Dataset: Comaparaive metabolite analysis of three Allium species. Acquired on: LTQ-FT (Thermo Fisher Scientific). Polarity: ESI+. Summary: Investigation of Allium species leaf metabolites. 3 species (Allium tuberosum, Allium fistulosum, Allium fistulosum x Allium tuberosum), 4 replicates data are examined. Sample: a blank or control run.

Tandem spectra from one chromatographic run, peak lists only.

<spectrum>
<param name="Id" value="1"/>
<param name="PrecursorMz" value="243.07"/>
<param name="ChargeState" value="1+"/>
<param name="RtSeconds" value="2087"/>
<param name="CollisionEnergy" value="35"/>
<MZ>77.11 116.19 129.14 130.91 145.33 153.08 158.24 168.83 173.26 182.12 197.06 201.74 205.06 207.26 212.44 214.06 215.24 219.31 222.12 222.75 223.38 225.17 227.08 229.86 234.25 235.02 235.65 236.38</MZ>
<intensity>24 7 5 7 5 5 10 7 11 5 18 33 5 5 18 6 20 12 27 15 6 73 10 7 44 100 22 14</intensity>
</spectrum>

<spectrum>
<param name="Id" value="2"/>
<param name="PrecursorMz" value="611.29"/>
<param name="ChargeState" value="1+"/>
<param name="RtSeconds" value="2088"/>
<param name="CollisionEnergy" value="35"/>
<MZ>174.19 195.08 196.12 224.13 236.16 237.18 349.23 365.22 366.22 367.31 368.23 369.21 370.20 381.29 397.18 398.21 399.24 435.29 436.16 437.18 445.06 448.17 449.20 450.20 578.21 579.23 592.34 593.24</MZ>
<intensity>2 11 5 2 5 4 2 5 12 3 7 10 2 2 40 100 14 3 7 12 2 40 93 16 32 8 3 7</intensity>
</spectrum>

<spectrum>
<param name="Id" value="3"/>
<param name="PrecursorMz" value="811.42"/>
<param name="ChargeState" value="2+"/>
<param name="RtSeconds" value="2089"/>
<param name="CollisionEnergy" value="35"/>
<MZ>308.21 439.18 456.16 555.25 666.16 671.07 680.05 681.02 722.62 723.48 728.10 736.32 736.98 737.88 788.15 789.03 793.09 793.83 801.66 994.57 995.62 1065.46 1066.54 1164.49 1165.54 1166.47 1221.53 1222.60</MZ>
<intensity>4 3 4 3 23 3 91 18 22 7 6 100 91 6 38 8 10 12 11 8 3 13 7 25 16 5 11 8</intensity>
</spectrum>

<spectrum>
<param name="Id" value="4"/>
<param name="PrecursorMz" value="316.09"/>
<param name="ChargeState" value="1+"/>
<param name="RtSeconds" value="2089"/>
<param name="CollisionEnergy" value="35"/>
<MZ>106.99 147.22 180.41 208.19 221.05 236.14 248.30 254.35 260.21 260.93 270.24 271.50 273.17 274.39 275.12 279.04 279.87 284.35 286.73 288.10 288.91 292.93 297.25 297.96 301.08 306.77 307.86 308.72</MZ>
<intensity>12 12 15 11 13 10 10 14 10 100 16 11 36 10 25 12 14 15 31 21 16 12 35 43 23 27 35 10</intensity>
</spectrum>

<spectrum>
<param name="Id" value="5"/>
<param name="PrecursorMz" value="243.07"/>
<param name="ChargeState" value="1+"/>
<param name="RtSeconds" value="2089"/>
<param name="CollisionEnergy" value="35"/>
<MZ>77.14 107.14 125.25 132.09 136.98 140.88 143.27 159.05 171.31 183.24 197.82 199.07 199.97 201.93 207.12 211.05 212.13 213.51 215.12 219.63 222.63 225.12 226.72 227.46 229.74 234.24 235.45 243.08</MZ>
<intensity>9 3 4 4 4 4 7 8 4 3 4 4 4 22 3 11 4 4 4 17 28 49 11 4 6 19 100 9</intensity>
</spectrum>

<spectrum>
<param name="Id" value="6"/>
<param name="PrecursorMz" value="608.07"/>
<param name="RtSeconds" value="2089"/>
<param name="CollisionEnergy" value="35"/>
<MZ>227.19 265.25 336.96 338.11 350.04 353.07 363.20 364.12 367.22 367.91 369.34 370.08 385.45 395.22 396.16 427.05 441.95 516.00 561.02 562.04 575.43 576.11 577.13 590.03 591.85 593.37</MZ>
<intensity>1 1 1 2 8 11 8 1 1 12 2 2 3 86 19 16 72 7 8 2 6 10 7 100 30 1</intensity>
</spectrum>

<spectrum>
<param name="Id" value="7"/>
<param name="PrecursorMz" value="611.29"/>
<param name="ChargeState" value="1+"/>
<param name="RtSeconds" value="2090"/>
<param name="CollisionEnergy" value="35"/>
<MZ>195.10 196.11 236.21 236.99 365.18 366.17 367.17 368.22 369.23 370.19 397.24 398.23 399.31 405.23 434.24 435.52 436.33 437.17 438.18 445.00 448.17 449.16 450.18 578.22 579.32 592.25 593.26 594.63</MZ>
<intensity>13 8 5 2 7 12 5 7 11 3 39 79 21 3 2 2 9 11 4 3 42 100 27 27 15 4 15 3</intensity>
</spectrum>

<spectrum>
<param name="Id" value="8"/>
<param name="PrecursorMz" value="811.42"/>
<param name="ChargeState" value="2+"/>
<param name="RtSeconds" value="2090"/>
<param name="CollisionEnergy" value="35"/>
<MZ>308.17 456.23 555.35 666.10 666.93 670.95 680.08 681.02 722.67 723.49 727.71 728.46 736.60 737.51 787.85 788.55 793.16 794.11 802.00 994.46 1065.48 1066.51 1164.47 1165.51 1166.52 1221.58 1222.58 1223.58</MZ>
<intensity>3 2 2 13 3 2 46 12 15 2 5 2 100 22 10 11 5 6 4 4 7 3 17 11 3 7 4 2</intensity>
</spectrum>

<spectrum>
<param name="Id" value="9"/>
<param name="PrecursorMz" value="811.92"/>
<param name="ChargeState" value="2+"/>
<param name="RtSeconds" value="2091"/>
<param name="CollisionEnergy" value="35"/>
<MZ>308.15 456.32 666.22 667.02 680.33 681.11 722.87 723.62 728.18 736.82 737.52 788.52 789.62 793.30 794.08 802.24 994.51 995.51 1065.52 1066.48 1067.48 1164.59 1165.55 1166.57 1221.50 1222.57 1223.61 1359.62</MZ>
<intensity>3 2 14 6 53 18 15 7 7 100 43 26 4 5 9 9 3 5 5 8 3 8 19 9 3 8 3 2</intensity>
</spectrum>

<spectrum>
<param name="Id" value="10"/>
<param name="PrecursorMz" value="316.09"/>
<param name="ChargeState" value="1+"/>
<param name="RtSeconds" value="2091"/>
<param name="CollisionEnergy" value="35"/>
<MZ>199.11 221.94 222.99 244.94 254.17 255.47 259.05 261.03 269.83 270.99 272.30 273.12 274.48 275.19 278.32 279.03 280.10 283.44 287.32 288.00 288.95 291.02 297.10 298.18 300.12 301.12 304.40 307.77</MZ>
<intensity>6 7 8 7 16 37 8 100 10 6 40 22 8 14 10 9 10 14 8 31 6 10 9 35 17 14 20 23</intensity>
</spectrum>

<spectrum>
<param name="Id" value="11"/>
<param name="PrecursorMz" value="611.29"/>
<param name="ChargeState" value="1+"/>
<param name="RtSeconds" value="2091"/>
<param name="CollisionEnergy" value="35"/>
<MZ>174.18 195.13 196.14 224.19 236.23 237.19 365.26 366.21 367.25 368.32 369.20 397.33 398.28 399.27 414.41 435.25 436.23 437.15 438.26 448.23 449.26 450.34 561.29 577.71 578.34 579.37 592.40 593.23</MZ>
<intensity>2 12 6 2 6 3 7 10 3 7 12 48 97 17 2 4 8 13 3 43 100 16 2 5 25 6 4 8</intensity>
</spectrum>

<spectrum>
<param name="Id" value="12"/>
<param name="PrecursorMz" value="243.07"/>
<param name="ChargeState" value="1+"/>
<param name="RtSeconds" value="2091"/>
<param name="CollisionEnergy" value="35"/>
<MZ>95.00 123.30 147.11 159.23 161.33 174.96 183.18 187.16 197.25 199.01 200.29 201.15 202.14 204.53 212.27 213.01 215.11 219.33 220.10 222.33 223.47 224.18 225.15 228.43 230.84 234.31 235.29 242.79</MZ>
<intensity>4 4 12 5 8 6 8 8 8 12 5 13 21 4 7 10 7 5 7 81 22 8 38 4 8 30 100 8</intensity>
</spectrum>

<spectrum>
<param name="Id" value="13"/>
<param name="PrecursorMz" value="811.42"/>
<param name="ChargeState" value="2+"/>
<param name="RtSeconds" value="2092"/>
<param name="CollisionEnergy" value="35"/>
<MZ>308.15 439.15 456.14 538.33 665.73 666.47 680.07 681.01 722.79 727.66 736.60 737.50 780.37 787.83 788.56 793.16 794.05 801.74 994.30 995.55 1065.47 1066.46 1164.50 1165.53 1166.57 1221.52 1222.65 1358.72</MZ>
<intensity>3 3 2 2 5 8 51 10 17 5 100 18 2 10 13 8 6 7 3 2 6 5 17 10 3 7 4 2</intensity>
</spectrum>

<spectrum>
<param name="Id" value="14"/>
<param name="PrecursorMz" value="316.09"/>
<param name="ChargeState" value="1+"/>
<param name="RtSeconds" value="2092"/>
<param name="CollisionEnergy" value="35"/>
<MZ>189.21 201.25 203.22 216.46 222.19 230.25 231.89 244.10 252.05 259.22 260.92 270.12 271.20 272.15 273.09 274.73 279.00 280.04 286.05 287.92 292.52 294.69 297.17 298.30 300.02 300.98 306.84 307.94</MZ>
<intensity>18 26 15 11 13 21 11 13 44 11 100 33 17 14 56 87 16 46 17 61 23 11 59 65 15 11 45 49</intensity>
</spectrum>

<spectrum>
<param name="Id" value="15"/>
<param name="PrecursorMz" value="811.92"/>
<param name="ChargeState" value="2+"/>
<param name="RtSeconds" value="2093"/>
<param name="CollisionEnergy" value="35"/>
<MZ>308.27 538.36 666.48 667.36 671.56 680.26 681.05 723.04 728.15 736.77 737.42 738.15 788.41 789.18 793.73 794.45 802.19 994.51 995.50 1065.47 1066.48 1067.49 1164.57 1165.52 1166.54 1221.56 1222.58 1223.57</MZ>
<intensity>4 3 16 2 2 46 24 19 6 100 42 12 23 7 14 5 9 3 4 4 10 4 8 21 9 3 8 4</intensity>
</spectrum>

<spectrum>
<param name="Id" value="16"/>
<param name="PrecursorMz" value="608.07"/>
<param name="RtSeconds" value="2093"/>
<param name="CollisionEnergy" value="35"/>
<MZ>227.17 338.08 349.99 352.96 355.07 363.36 367.32 367.95 369.87 370.96 385.54 395.26 396.28 397.30 426.38 427.11 441.91 448.22 515.88 561.02 562.07 574.92 575.96 577.12 590.02 591.57 592.18 593.20</MZ>
<intensity>1 2 7 9 2 3 1 12 2 2 3 70 17 1 1 21 84 2 7 8 2 2 15 6 100 7 16 1</intensity>
</spectrum>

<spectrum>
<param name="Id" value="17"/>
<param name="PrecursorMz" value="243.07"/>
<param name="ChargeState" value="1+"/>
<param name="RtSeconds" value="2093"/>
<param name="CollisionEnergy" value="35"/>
<MZ>77.10 85.17 94.28 98.79 116.29 127.95 130.06 147.23 149.32 151.14 159.28 172.75 175.17 193.30 197.02 199.46 201.22 202.09 211.17 215.42 221.65 222.28 225.04 226.36 227.19 234.05 235.26 242.89</MZ>
<intensity>6 2 3 3 4 2 3 5 2 2 5 2 4 2 5 3 5 12 3 4 2 5 27 3 7 32 100 5</intensity>
</spectrum>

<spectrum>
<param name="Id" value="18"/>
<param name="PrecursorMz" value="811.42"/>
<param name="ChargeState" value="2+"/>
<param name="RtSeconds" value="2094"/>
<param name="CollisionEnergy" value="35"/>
<MZ>308.30 439.09 456.30 665.78 666.55 680.12 680.94 714.21 722.70 723.51 728.30 736.65 737.57 788.17 789.06 793.12 794.03 801.80 994.61 995.57 1065.55 1066.61 1164.55 1165.59 1166.56 1221.61 1222.59 1223.63</MZ>
<intensity>2 2 4 6 11 51 13 2 13 6 5 100 25 19 6 5 4 5 3 2 6 5 17 13 6 7 5 2</intensity>
</spectrum>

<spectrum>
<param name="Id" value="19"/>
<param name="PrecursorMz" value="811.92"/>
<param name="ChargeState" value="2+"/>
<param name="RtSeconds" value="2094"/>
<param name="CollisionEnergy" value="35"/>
<MZ>308.23 456.35 658.09 666.52 679.98 680.64 681.56 722.87 723.52 728.14 736.79 737.54 788.54 789.58 793.86 794.55 802.22 994.48 995.43 1065.57 1066.51 1067.54 1164.59 1165.59 1166.65 1221.51 1222.60 1223.69</MZ>
<intensity>3 2 2 13 18 41 5 13 5 6 100 41 26 3 8 4 9 2 4 5 8 3 8 20 7 2 7 3</intensity>
</spectrum>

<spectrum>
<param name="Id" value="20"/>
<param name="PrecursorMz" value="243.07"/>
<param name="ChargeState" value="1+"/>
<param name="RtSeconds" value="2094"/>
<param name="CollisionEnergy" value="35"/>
<MZ>77.11 81.22 95.02 101.34 102.26 128.99 130.32 144.92 165.30 169.16 172.07 173.31 187.14 199.02 199.86 202.18 209.34 211.61 213.24 214.02 215.12 221.45 222.30 224.47 225.17 226.38 234.22 235.25</MZ>
<intensity>9 6 4 5 6 4 11 5 5 5 9 4 14 16 10 33 7 14 5 8 5 16 20 11 77 5 13 100</intensity>
</spectrum>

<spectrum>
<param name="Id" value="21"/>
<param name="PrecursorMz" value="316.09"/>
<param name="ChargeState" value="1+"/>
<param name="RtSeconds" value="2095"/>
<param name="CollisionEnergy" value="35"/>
<MZ>151.16 152.93 173.16 198.51 228.11 232.39 255.35 261.07 262.15 263.81 270.30 271.60 272.74 274.22 275.02 279.06 280.04 284.23 288.20 292.71 293.97 294.89 297.42 298.21 300.52 303.92 308.13 315.94</MZ>
<intensity>11 9 12 23 14 15 33 100 13 11 40 26 33 14 21 17 40 14 39 31 14 14 92 60 63 18 55 14</intensity>
</spectrum>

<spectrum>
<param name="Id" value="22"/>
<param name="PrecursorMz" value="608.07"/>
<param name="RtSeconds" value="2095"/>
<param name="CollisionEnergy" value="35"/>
<MZ>336.99 338.06 349.97 352.99 354.96 363.22 364.18 365.39 367.84 369.86 385.66 395.23 396.33 397.34 427.02 441.87 448.41 460.05 516.00 561.00 562.05 574.50 575.79 577.05 589.08 590.04 591.41 592.03</MZ>
<intensity>1 2 8 8 2 4 2 2 14 2 3 67 14 2 16 84 3 1 6 7 2 1 18 6 5 100 4 23</intensity>
</spectrum>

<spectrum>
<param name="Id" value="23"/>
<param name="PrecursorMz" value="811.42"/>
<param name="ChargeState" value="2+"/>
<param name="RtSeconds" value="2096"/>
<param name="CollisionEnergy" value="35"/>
<MZ>308.29 456.21 538.18 666.10 666.95 679.88 680.55 681.43 722.62 723.56 727.77 728.66 736.37 737.06 737.97 788.17 789.04 793.21 794.17 801.69 994.42 1065.50 1066.56 1164.52 1165.58 1166.57 1221.54 1222.59</MZ>
<intensity>3 5 3 22 4 48 41 5 19 5 8 4 100 92 7 32 6 12 5 8 7 13 7 24 16 6 13 8</intensity>
</spectrum>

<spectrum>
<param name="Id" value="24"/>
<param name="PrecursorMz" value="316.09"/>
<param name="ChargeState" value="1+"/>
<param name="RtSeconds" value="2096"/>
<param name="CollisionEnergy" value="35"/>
<MZ>122.03 166.30 200.75 204.21 208.23 213.20 242.18 244.28 245.39 246.35 253.08 255.91 260.33 261.04 262.46 270.10 272.16 273.36 274.78 286.99 288.25 295.22 296.06 297.24 298.22 301.15 305.17 308.23</MZ>
<intensity>11 13 11 13 12 15 14 19 13 10 17 22 34 100 19 35 13 60 28 19 21 13 22 69 68 29 15 21</intensity>
</spectrum>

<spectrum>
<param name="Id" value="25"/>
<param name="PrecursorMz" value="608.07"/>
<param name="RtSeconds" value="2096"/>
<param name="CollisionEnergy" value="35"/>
<MZ>337.18 350.06 353.07 355.13 363.25 365.30 366.59 367.96 370.09 385.78 395.27 396.29 397.27 411.06 424.69 427.05 441.95 448.27 516.08 561.10 561.98 575.44 576.11 577.14 589.97 591.33 592.06 593.17</MZ>
<intensity>1 7 8 1 8 1 1 13 3 2 75 19 2 1 1 17 83 2 7 9 2 5 12 7 100 4 20 3</intensity>
</spectrum>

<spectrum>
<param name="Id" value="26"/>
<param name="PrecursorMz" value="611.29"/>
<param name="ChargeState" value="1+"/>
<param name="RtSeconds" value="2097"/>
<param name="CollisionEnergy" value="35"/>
<MZ>195.15 196.20 236.21 237.25 337.23 365.26 366.24 367.25 368.16 369.20 370.08 397.24 398.23 399.17 414.32 435.40 436.29 437.15 438.23 444.98 448.27 449.22 450.20 577.31 578.32 579.37 592.42 593.16</MZ>
<intensity>14 8 6 5 3 6 12 3 6 9 2 43 100 18 2 3 8 11 2 2 47 97 19 2 31 9 5 9</intensity>
</spectrum>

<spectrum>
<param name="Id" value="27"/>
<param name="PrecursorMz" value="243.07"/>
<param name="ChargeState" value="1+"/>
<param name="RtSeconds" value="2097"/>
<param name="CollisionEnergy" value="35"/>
<MZ>77.04 95.11 102.17 109.25 115.96 125.07 130.15 158.35 159.37 165.16 183.23 186.07 187.23 188.09 199.95 201.29 202.06 212.22 214.20 219.64 221.18 222.39 225.17 226.33 227.20 228.20 235.27 243.44</MZ>
<intensity>8 5 5 4 8 3 3 4 4 6 6 7 6 4 3 11 4 25 3 4 8 66 62 14 5 14 100 16</intensity>
</spectrum>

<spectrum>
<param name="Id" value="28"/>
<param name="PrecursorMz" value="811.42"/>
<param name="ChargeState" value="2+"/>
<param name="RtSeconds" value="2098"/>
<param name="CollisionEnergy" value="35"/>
<MZ>308.08 456.25 538.29 555.31 666.09 667.01 679.79 680.55 681.61 722.46 723.07 728.21 736.58 737.50 780.04 788.13 789.10 793.27 794.19 801.73 994.45 1065.51 1066.60 1164.61 1165.59 1166.62 1221.58 1222.58</MZ>
<intensity>3 2 2 2 13 3 27 31 2 10 7 5 100 22 2 21 5 9 2 6 3 7 4 15 9 5 7 4</intensity>
</spectrum>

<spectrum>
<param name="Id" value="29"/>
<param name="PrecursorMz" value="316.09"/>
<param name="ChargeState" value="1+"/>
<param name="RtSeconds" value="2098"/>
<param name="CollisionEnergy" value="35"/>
<MZ>109.00 120.27 151.18 154.93 176.02 177.09 190.09 213.25 218.60 228.42 257.77 260.97 270.15 271.88 273.00 274.15 274.83 278.99 280.96 284.31 287.35 288.18 297.13 298.07 300.10 301.05 307.06 308.24</MZ>
<intensity>8 12 9 9 10 14 16 8 16 16 28 99 14 19 74 20 17 19 13 12 12 57 32 100 36 10 13 10</intensity>
</spectrum>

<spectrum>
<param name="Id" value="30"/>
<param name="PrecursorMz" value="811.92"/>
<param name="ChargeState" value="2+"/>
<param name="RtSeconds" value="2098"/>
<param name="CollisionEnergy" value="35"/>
<MZ>308.18 538.35 666.23 666.86 680.46 681.46 722.89 723.66 728.30 736.86 737.56 738.52 788.51 789.50 793.75 794.65 802.24 994.50 995.54 1065.57 1066.52 1067.49 1164.59 1165.56 1166.57 1221.71 1222.57 1223.66</MZ>
<intensity>2 2 12 3 60 7 8 5 7 100 35 2 21 3 9 2 10 2 3 4 7 3 6 19 6 3 6 3</intensity>
</spectrum>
